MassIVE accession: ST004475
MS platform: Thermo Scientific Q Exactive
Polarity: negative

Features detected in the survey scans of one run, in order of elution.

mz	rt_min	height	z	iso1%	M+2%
97.001	12.00	4.1e4	-	-	-
140.964	12.02	1.9e5	-	-	-
83.050	12.02	3.1e4	-	-	-
96.939	12.03	4.5e4	-	-	-
83.001	12.03	4.5e4	-	-	-
141.070	12.08	1.9e5	-	-	-
140.963	12.13	1.9e5	-	-	-
123.989	12.13	5.4e4	-	-	-
83.001	12.14	4.5e4	-	-	-
96.939	12.14	4.3e4	-	-	-
97.000	12.19	4.1e4	-	-	-
140.964	12.22	1.9e5	-	-	-
96.939	12.22	4.1e4	-	-	-
83.001	12.23	4.4e4	-	-	-
105.955	12.26	4.8e4	-	-	-
141.071	12.29	2.0e5	-	-	-
97.000	12.29	4.5e4	-	-	-
140.963	12.32	1.8e5	-	-	-
72.993	12.35	5.9e4	-	-	-
105.955	12.35	5.1e4	-	-	-
119.077	12.35	3.3e4	-	-	-
97.001	12.37	4.1e4	-	-	-
140.964	12.39	2.1e5	-	-	-
282.958	12.39	8.7e4	-	-	-
83.001	12.39	4.8e4	-	-	-
115.004	12.42	4.9e4	-	-	-
141.070	12.43	2.1e5	-	-	-
97.000	12.43	5.1e4	-	-	-
83.049	12.43	4.8e4	-	-	-
96.939	12.45	4.6e4	-	-	-
83.001	12.45	4.4e4	-	-	-
105.955	12.46	5.6e4	-	-	-
141.071	12.47	2.1e5	-	-	-
97.000	12.47	5.1e4	-	-	-
141.070	12.52	2.1e5	1	5	-
162.960	12.52	5.1e4	-	-	-
200.955	12.52	3.9e4	-	-	-
140.963	12.54	2.2e5	-	-	-
96.939	12.55	5.1e4	-	-	-
118.993	12.55	2.9e4	-	-	-
